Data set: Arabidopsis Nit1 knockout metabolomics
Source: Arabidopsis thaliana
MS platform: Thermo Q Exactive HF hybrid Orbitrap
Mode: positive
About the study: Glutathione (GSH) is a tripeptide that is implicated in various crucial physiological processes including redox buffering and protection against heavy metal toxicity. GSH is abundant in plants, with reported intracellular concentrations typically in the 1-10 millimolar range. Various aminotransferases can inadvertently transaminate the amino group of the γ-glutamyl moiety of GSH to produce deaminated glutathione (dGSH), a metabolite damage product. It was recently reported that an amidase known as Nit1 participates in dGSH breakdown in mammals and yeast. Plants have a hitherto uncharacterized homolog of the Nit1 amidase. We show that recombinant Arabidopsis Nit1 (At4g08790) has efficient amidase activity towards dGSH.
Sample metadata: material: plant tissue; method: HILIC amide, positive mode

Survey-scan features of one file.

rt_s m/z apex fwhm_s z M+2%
259 834.5400 1.1e6 3 1 23
259 92.0370 1.0e6 2 - -
259 163.0754 6.6e5 7 1 -
259 225.1122 6.5e5 4 1 -
259 243.1229 6.4e5 4 1 -
259 800.5073 6.2e5 5 1 17
259 261.1336 4.2e5 4 - -
259 780.5539 2.7e6 4 1 -
259 360.1656 1.5e6 6 1 -
260 214.0803 8.8e5 17 - -
261 291.1740 3.3e6 7 1 -
261 758.5693 1.2e6 5 1 19
261 106.0500 8.9e5 2 - -
261 373.1284 4.4e5 4 - -
261 118.0652 1.9e6 7 - -
261 778.5386 1.5e6 3 1 -
261 390.1762 1.5e6 6 1 -
261 404.2282 1.0e6 8 1 -
261 193.0862 9.8e5 7 1 -
261 503.3219 8.1e5 8 1 -
261 798.4924 5.8e5 6 - -
262 756.5542 1.3e6 4 1 -
262 89.0598 4.9e5 7 - -
262 144.9823 3.5e6 4 - -
262 268.1394 2.1e6 6 - -
262 214.1010 5.9e5 6 - -
263 289.0687 2.2e6 5 1 -
263 273.0948 1.1e6 5 - -
263 543.3145 9.8e5 8 1 -
263 379.0962 5.2e5 5 - -
264 118.0652 2.0e6 4 - -
265 144.9823 3.7e6 3 - -
265 321.1448 5.6e5 6 1 -
266 125.0711 5.7e5 93 - -
268 146.0635 4.0e6 15 - -
268 540.2446 3.5e6 5 1 6
268 399.1511 1.8e6 5 1 8
268 156.1133 1.8e6 22 - -
268 219.1018 1.4e6 5 1 -
268 559.2885 1.2e6 7 1 -
268 561.1740 1.1e6 5 1 9
268 92.0370 1.0e6 3 - -
268 116.0708 9.1e5 33 - -
268 106.0500 8.7e5 7 - -
268 122.0966 8.2e5 7 - -
268 257.1134 6.1e5 6 1 -
268 257.0424 4.7e5 6 - -
268 153.0911 4.6e5 16 - -
268 437.1069 4.3e5 4 - -
268 323.2585 4.2e5 9 1 -
269 88.0758 4.0e6 3 - -
269 74.0965 1.5e6 3 1 -
269 61.0399 1.2e6 3 - -
269 144.0657 1.1e6 2 - -
269 214.1013 5.9e5 7 - -
270 134.0813 5.9e5 8 1 -
270 77.0390 5.6e5 13 - -
270 217.0888 5.4e5 17 - -
270 216.0947 5.1e5 4 - -
270 163.1330 2.6e6 142 - -
271 118.0653 2.0e6 12 - -
271 144.9823 3.5e6 2 - -
271 156.1133 1.9e6 2 - -
271 144.0657 2.4e6 3 1 -
271 126.0551 1.0e6 4 1 -
271 111.0918 8.5e5 15 - -
271 184.0581 5.5e5 4 - -
272 130.1592 3.4e6 37 - -
272 61.0399 1.2e6 3 - -
272 106.0500 7.6e5 10 - -
272 200.0321 6.6e5 4 - -
273 122.0965 7.8e5 26 - -
273 146.0636 3.9e6 7 1 -
273 144.9823 3.8e6 7 1 -
274 92.0370 8.4e5 5 - -
274 166.0726 7.7e5 6 1 -
275 674.4400 6.1e5 6 1 -
275 88.0758 3.9e6 3 - -
275 214.1014 6.8e5 7 - -
276 317.0637 2.1e6 6 1 8
276 61.0399 1.3e6 4 - -
276 160.0758 5.6e5 7 - -
276 150.0776 4.7e5 7 - -
277 118.0864 6.0e5 46 - -
277 296.1344 1.6e6 5 1 -
277 267.1442 7.8e5 6 1 -
277 672.4243 7.2e5 4 1 -
278 146.0636 3.9e6 2 - -
278 305.1001 2.2e6 7 1 7
278 61.0399 1.3e6 19 - -
278 371.2182 1.2e6 4 1 -
278 84.0445 1.1e6 9 - -
278 162.0551 1.0e6 9 - -
278 111.0918 9.2e5 7 - -
278 124.0871 8.4e5 11 1 -
278 284.1707 6.9e5 7 - -
278 362.0641 6.9e5 5 1 -
278 579.5353 5.7e5 7 1 -
278 371.3274 4.8e5 4 1 -
278 308.1319 4.5e5 6 1 -
278 438.0624 4.1e6 7 - -
278 409.1738 8.3e5 5 1 -
278 114.0915 5.1e5 23 - -
278 393.1999 4.3e5 5 - -
279 144.9823 3.7e6 2 - -
280 289.1261 1.5e6 7 1 -
280 60.0811 1.0e6 6 - -
280 226.0842 1.0e6 3 1 -
280 439.0658 7.5e5 8 - -
280 156.1133 2.4e6 16 - -
280 341.0638 2.2e6 3 1 6
280 319.0794 1.7e6 3 1 8
280 422.0884 1.7e6 5 1 -
280 561.1740 1.3e6 7 1 12
280 325.0897 1.1e6 3 - -
280 559.2885 1.1e6 4 1 -
280 543.3146 1.1e6 3 1 -
280 84.0445 9.3e5 2 - -
280 542.2357 8.6e5 3 1 -
280 425.1212 7.8e5 3 1 -
280 526.2629 7.5e5 3 1 -
280 303.1054 7.1e5 3 1 -
280 210.1103 6.7e5 3 - -
280 233.0594 5.5e5 4 - -
280 409.1478 4.9e5 3 - -
280 339.0846 4.6e5 4 - -
280 373.1838 4.4e5 5 - -
280 389.1577 4.3e5 8 1 -
280 217.0684 4.1e5 2 - -
281 275.0531 1.6e6 3 1 7
281 210.0612 1.2e6 4 - -
281 259.0792 1.1e6 3 - -
281 148.0606 8.8e5 12 - -
281 298.1500 7.6e5 6 - -
281 103.0577 1.7e6 4 1 -
281 254.1236 6.6e5 7 - -
281 320.1343 6.2e5 9 - -
281 214.1021 5.4e5 5 - -
282 106.0500 8.6e5 6 - -
282 114.0664 8.0e5 5 - -
282 545.1999 4.3e5 6 - -
283 167.0929 7.1e5 7 - -
283 88.0758 3.7e6 2 - -
283 540.2445 2.7e6 6 1 -
283 116.0792 1.2e6 4 - -
283 155.0410 9.9e5 4 - -
283 219.1018 8.2e5 8 - -
283 115.5523 7.0e5 3 - -
283 295.0848 6.6e5 4 - -
283 116.7365 6.6e5 3 3 -
283 117.4338 6.6e5 4 - -
283 139.0671 5.4e5 3 - -
283 97.0762 5.1e5 10 - -
283 468.3336 4.9e5 4 - -
283 312.2477 4.7e5 2 - -
284 408.0518 2.7e6 5 1 5
284 234.1600 1.6e6 3 - -
284 304.2062 9.8e5 5 - -
284 118.6476 6.5e5 3 - -
284 175.1383 6.4e5 3 - -
284 116.7381 5.3e5 4 - -
285 84.0445 1.0e6 6 - -
285 214.0777 8.5e5 11 - -
285 233.1124 6.0e5 2 - -
286 160.0758 7.3e5 5 - -
286 672.4242 7.2e5 3 1 -
286 130.0653 6.6e5 6 - -
286 650.4401 4.7e5 2 - -
286 88.0758 3.8e6 5 - -
286 528.1805 2.7e6 3 1 -
286 130.1592 2.3e6 25 - -
286 436.1229 1.5e6 6 1 18
286 478.1240 1.3e6 5 1 -
286 400.1066 8.8e5 7 1 -
286 420.1490 7.7e5 6 1 -
286 137.0459 7.5e5 4 - -
286 224.0920 5.9e5 4 - -
286 132.0656 5.3e5 11 - -
286 323.2585 5.0e5 3 1 -
286 90.0551 4.6e5 28 - -
286 385.1353 4.4e5 3 - -
287 136.0619 2.5e6 4 1 -
287 103.0577 2.0e6 3 - -
287 138.1279 1.9e6 5 1 -
287 142.0864 1.8e6 9 1 -
287 218.1034 1.7e6 5 - -
287 418.1354 1.5e6 5 1 -
287 67.0246 6.0e5 4 - -
287 269.1015 5.9e5 4 - -
288 101.0792 5.9e5 22 - -
288 156.1021 4.4e5 11 - -
288 504.2809 3.8e6 5 1 6
288 417.1330 2.3e6 7 - -
288 267.0979 2.0e6 5 - -
288 100.1122 2.0e6 1 - -
288 343.2959 1.8e6 3 1 -
288 342.2279 7.9e5 5 - -
288 171.1493 4.9e5 117 - -
289 155.0704 1.6e6 6 - -
289 300.1656 9.8e5 5 1 -
